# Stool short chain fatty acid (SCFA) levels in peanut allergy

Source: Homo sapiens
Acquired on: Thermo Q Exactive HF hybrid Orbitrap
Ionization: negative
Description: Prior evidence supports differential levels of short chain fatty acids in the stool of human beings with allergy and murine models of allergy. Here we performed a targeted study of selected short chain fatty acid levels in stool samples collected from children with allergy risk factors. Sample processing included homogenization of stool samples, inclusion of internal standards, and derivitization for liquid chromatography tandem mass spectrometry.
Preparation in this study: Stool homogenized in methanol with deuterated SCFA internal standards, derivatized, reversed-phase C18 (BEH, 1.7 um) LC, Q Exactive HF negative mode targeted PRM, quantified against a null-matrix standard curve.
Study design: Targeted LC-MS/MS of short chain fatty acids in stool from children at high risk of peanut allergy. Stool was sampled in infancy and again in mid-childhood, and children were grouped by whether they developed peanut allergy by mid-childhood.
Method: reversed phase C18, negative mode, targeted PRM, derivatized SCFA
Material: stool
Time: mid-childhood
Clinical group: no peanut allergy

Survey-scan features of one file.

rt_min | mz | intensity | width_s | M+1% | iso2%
7.70 | 176.046 | 3.0e4 | 5 | - | -
7.70 | 207.088 | 3.0e4 | 6 | - | -
7.70 | 246.100 | 2.7e4 | 1 | - | -
7.70 | 164.057 | 2.6e4 | 6 | - | -
7.70 | 259.095 | 2.3e4 | 2 | - | -
7.70 | 234.100 | 2.2e4 | 1 | - | -
7.70 | 172.051 | 2.1e4 | 1 | - | -
7.70 | 196.062 | 2.0e4 | 2 | - | -
7.70 | 213.078 | 1.9e4 | 1 | - | -
7.70 | 285.111 | 1.7e4 | 2 | - | -
7.70 | 227.068 | 1.5e4 | 1 | - | -
7.70 | 274.095 | 1.3e4 | 5 | - | -
7.70 | 233.068 | 1.3e4 | 10 | - | -
7.70 | 229.050 | 1.3e4 | 6 | - | -
7.70 | 298.106 | 1.1e4 | 7 | - | -
7.70 | 249.099 | 1.1e4 | 5 | - | -
7.70 | 176.022 | 1.1e4 | 10 | - | -
7.70 | 187.073 | 1.0e4 | 5 | - | -
7.70 | 212.067 | 1.0e4 | 7 | - | -
7.70 | 176.065 | 1.0e4 | 6 | - | -
7.71 | 264.935 | 1.3e4 | 67 | - | -
7.72 | 173.828 | 1.2e4 | 61 | - | -
7.75 | 174.996 | 1.3e4 | 8 | - | -
7.75 | 220.913 | 1.0e4 | 12 | - | -
7.76 | 274.095 | 1.1e4 | 2 | - | -
7.80 | 205.073 | 6.1e4 | 3 | - | -
7.80 | 209.068 | 3.2e4 | 3 | - | -
7.80 | 151.050 | 3.0e4 | 3 | - | -
7.80 | 199.062 | 2.9e4 | 3 | - | -
7.80 | 190.062 | 2.5e4 | 3 | - | -
7.80 | 172.051 | 2.5e4 | 3 | - | -
7.80 | 244.084 | 2.4e4 | 3 | - | -
7.80 | 158.035 | 2.3e4 | 2 | - | -
7.80 | 242.105 | 2.0e4 | 3 | - | -
7.80 | 229.073 | 1.3e4 | 3 | - | -
7.80 | 163.051 | 1.2e4 | 6 | - | -
7.80 | 249.099 | 1.2e4 | 3 | - | -
7.80 | 239.078 | 1.2e4 | 4 | - | -
7.80 | 283.095 | 1.2e4 | 3 | - | -
7.80 | 296.127 | 1.1e4 | 4 | - | -
7.80 | 188.082 | 1.1e4 | 2 | - | -
7.80 | 156.041 | 1.1e4 | 6 | - | -
7.80 | 222.099 | 1.1e4 | 5 | - | -
7.80 | 264.111 | 1.0e4 | 3 | - | -
7.80 | 287.090 | 1.0e4 | 5 | - | -
7.81 | 207.052 | 1.0e4 | 7 | - | -
7.81 | 174.996 | 1.1e4 | 4 | - | -
7.85 | 171.102 | 2.5e4 | 28 | - | -
7.85 | 287.045 | 1.1e4 | 5 | - | -
7.86 | 182.921 | 2.1e4 | 9 | - | -
7.86 | 253.094 | 1.1e4 | 13 | - | -
7.87 | 189.113 | 1.2e4 | 24 | - | -
7.87 | 241.039 | 1.0e4 | 5 | - | -
7.87 | 174.997 | 1.0e4 | 3 | - | -
7.88 | 184.028 | 1.0e4 | 7 | - | -
7.88 | 174.041 | 1.3e4 | 6 | - | -
7.90 | 267.922 | 1.0e4 | 5 | - | -
7.90 | 228.994 | 2.1e4 | 57 | - | -
7.91 | 230.068 | 2.6e4 | 3 | - | -
7.91 | 248.079 | 2.0e4 | 6 | - | -
7.91 | 229.050 | 1.3e4 | 12 | - | -
7.91 | 187.073 | 1.2e4 | 7 | - | -
7.91 | 204.077 | 1.2e4 | 5 | - | -
7.91 | 300.122 | 1.1e4 | 12 | - | -
7.91 | 205.937 | 3.3e4 | 12 | - | -
7.91 | 199.062 | 2.8e4 | 1 | - | -
7.91 | 276.110 | 1.2e4 | 7 | - | -
7.91 | 222.099 | 1.2e4 | 8 | - | -
7.91 | 260.079 | 1.1e4 | 18 | - | -
7.91 | 249.099 | 1.1e4 | 14 | - | -
7.91 | 233.104 | 1.1e4 | 2 | - | -
7.91 | 163.051 | 1.0e4 | 8 | - | -
7.92 | 182.988 | 3.5e4 | 57 | - | -
7.93 | 174.997 | 1.1e4 | 5 | - | -
7.93 | 284.071 | 4.1e4 | 4 | - | -
7.94 | 302.182 | 2.8e4 | 4 | - | -
7.95 | 187.073 | 1.3e4 | 3 | - | -
7.95 | 287.090 | 1.0e4 | 6 | - | -
7.96 | 165.894 | 1.2e4 | 66 | - | -
7.98 | 174.996 | 1.1e4 | 5 | - | -
7.99 | 308.145 | 1.1e4 | 4 | - | -
7.99 | 296.108 | 2.1e4 | 4 | - | -
8.00 | 201.113 | 4.6e4 | 11 | - | -
8.01 | 280.094 | 3.2e4 | 5 | - | -
8.01 | 321.121 | 1.4e4 | 4 | - | -
8.01 | 189.089 | 1.3e4 | 5 | - | -
8.01 | 233.079 | 1.1e4 | 8 | - | -
8.02 | 250.102 | 3.4e4 | 5 | - | -
8.02 | 273.063 | 1.8e4 | 5 | - | -
8.03 | 247.084 | 2.1e4 | 5 | - | -
8.03 | 294.111 | 1.1e4 | 6 | - | -
8.06 | 174.996 | 1.2e4 | 4 | - | -
8.07 | 296.127 | 1.1e4 | 14 | - | -
8.08 | 286.083 | 3.0e4 | 5 | - | -
8.08 | 173.996 | 1.4e4 | 4 | - | -
8.09 | 277.047 | 2.5e4 | 3 | - | -
8.10 | 230.766 | 1.1e4 | 3 | - | -
8.12 | 446.906 | 1.0e4 | 64 | - | -
8.12 | 256.095 | 1.4e4 | 2 | - | -
8.13 | 209.004 | 1.0e4 | 38 | - | -
8.13 | 228.089 | 6.1e4 | 2 | - | -
8.13 | 174.078 | 6.0e4 | 2 | - | -
8.13 | 204.089 | 5.9e4 | 2 | - | -
8.13 | 194.057 | 5.8e4 | 2 | - | -
8.13 | 154.061 | 5.8e4 | 2 | - | -
8.13 | 232.084 | 5.6e4 | 2 | - | -
8.13 | 220.084 | 5.6e4 | 2 | - | -
8.13 | 218.068 | 5.5e4 | 2 | - | -
8.13 | 207.088 | 5.3e4 | 2 | - | -
8.13 | 241.084 | 4.9e4 | 2 | - | -
8.13 | 217.073 | 4.9e4 | 2 | - | -
8.13 | 167.057 | 4.7e4 | 2 | - | -
8.13 | 173.083 | 4.6e4 | 2 | - | -
8.13 | 246.100 | 4.6e4 | 2 | - | -
8.13 | 176.046 | 4.5e4 | 2 | - | -
8.13 | 182.056 | 4.1e4 | 2 | - | -
8.13 | 151.050 | 3.9e4 | 2 | - | -
8.13 | 223.084 | 3.7e4 | 2 | - | -
8.13 | 218.104 | 3.5e4 | 1 | - | -
8.13 | 271.095 | 3.5e4 | 2 | - | -
8.13 | 164.082 | 3.4e4 | 2 | - | -
8.13 | 165.041 | 3.4e4 | 2 | - | -
8.13 | 212.094 | 3.4e4 | 2 | - | -
8.13 | 203.093 | 3.3e4 | 2 | - | -
8.13 | 172.051 | 3.3e4 | 2 | - | -
8.13 | 258.100 | 3.2e4 | 2 | - | -
8.13 | 235.083 | 3.2e4 | 2 | - | -
8.13 | 242.105 | 3.1e4 | 2 | - | -
8.13 | 211.073 | 3.1e4 | 2 | - | -
8.13 | 168.077 | 3.1e4 | 2 | - | -
8.13 | 185.083 | 3.0e4 | 2 | - | -
8.13 | 230.068 | 2.9e4 | 2 | - | -
8.13 | 240.089 | 2.8e4 | 2 | - | -
8.13 | 162.030 | 2.8e4 | 2 | - | -
8.13 | 273.111 | 2.6e4 | 2 | - | -
8.13 | 231.100 | 2.6e4 | 2 | - | -
8.13 | 249.099 | 2.6e4 | 1 | - | -
8.13 | 250.094 | 2.4e4 | 2 | - | -
8.13 | 248.079 | 2.4e4 | 2 | - | -
8.13 | 245.079 | 2.3e4 | 3 | - | -
8.13 | 215.057 | 2.2e4 | 2 | - | -
8.13 | 236.079 | 2.2e4 | 2 | - | -
8.13 | 158.071 | 2.1e4 | 2 | - | -
8.13 | 186.067 | 2.0e4 | 2 | - | -
8.13 | 152.082 | 2.0e4 | 2 | - | -
8.13 | 283.095 | 2.0e4 | 1 | - | -
8.13 | 168.041 | 1.9e4 | 2 | - | -
8.13 | 197.068 | 1.9e4 | 2 | - | -
8.13 | 266.116 | 1.7e4 | 1 | - | -
8.13 | 270.111 | 1.7e4 | 2 | - | -
8.13 | 238.073 | 1.5e4 | 1 | - | -
8.13 | 182.047 | 1.5e4 | 2 | - | -
8.13 | 276.110 | 1.5e4 | 3 | - | -
8.13 | 194.068 | 1.5e4 | 3 | - | -
8.13 | 212.067 | 1.5e4 | 5 | - | -
8.13 | 156.041 | 1.5e4 | 2 | - | -
8.13 | 188.046 | 1.5e4 | 2 | - | -
8.13 | 238.094 | 1.4e4 | 2 | - | -
8.13 | 251.105 | 1.4e4 | 6 | - | -
8.13 | 222.079 | 1.3e4 | 2 | - | -
8.13 | 238.084 | 1.2e4 | 2 | - | -
8.13 | 181.051 | 1.2e4 | 1 | - | -
8.13 | 222.063 | 1.1e4 | 2 | - | -
8.13 | 275.090 | 1.1e4 | 2 | - | -
8.13 | 233.984 | 1.1e4 | 1 | - | -
8.13 | 291.121 | 1.0e4 | 2 | - | -
8.13 | 248.115 | 1.0e4 | 3 | - | -
8.14 | 184.062 | 5.7e4 | 2 | - | -
8.14 | 203.057 | 5.7e4 | 2 | - | -
8.14 | 158.046 | 5.4e4 | 2 | - | -
8.14 | 255.100 | 5.2e4 | 2 | - | -
8.14 | 161.082 | 4.8e4 | 2 | - | -
8.14 | 191.093 | 4.1e4 | 2 | - | -
8.14 | 169.051 | 4.0e4 | 2 | - | -
8.14 | 213.089 | 3.9e4 | 2 | - | -
8.14 | 196.062 | 3.9e4 | 2 | - | -
8.14 | 226.073 | 3.6e4 | 2 | - | -
8.14 | 162.078 | 3.4e4 | 2 | - | -
8.14 | 190.062 | 3.2e4 | 2 | - | -
8.14 | 170.056 | 3.1e4 | 2 | - | -
8.14 | 210.088 | 2.1e4 | 2 | - | -
8.14 | 173.056 | 2.0e4 | 2 | - | -
8.14 | 195.052 | 1.9e4 | 2 | - | -
8.14 | 300.121 | 1.9e4 | 1 | - | -
8.14 | 229.049 | 1.8e4 | 1 | - | -
8.14 | 220.073 | 1.7e4 | 6 | - | -
8.14 | 297.111 | 1.5e4 | 2 | - | -
8.14 | 206.057 | 1.3e4 | 2 | - | -
8.14 | 206.104 | 1.3e4 | 1 | - | -
8.14 | 216.052 | 1.2e4 | 2 | - | -
8.14 | 326.188 | 1.0e4 | 14 | - | -
8.14 | 368.890 | 1.1e4 | 65 | - | -
8.15 | 227.107 | 5.9e4 | 1 | - | -
8.15 | 182.921 | 3.2e4 | 14 | - | -
8.15 | 374.907 | 1.3e4 | 11 | - | -
8.16 | 168.029 | 1.2e4 | 33 | - | -
8.16 | 212.834 | 4.3e4 | 4 | - | -
8.16 | 277.009 | 2.9e4 | 5 | - | -
8.16 | 210.120 | 2.8e4 | 5 | - | -
8.16 | 189.922 | 2.1e4 | 1 | - | -
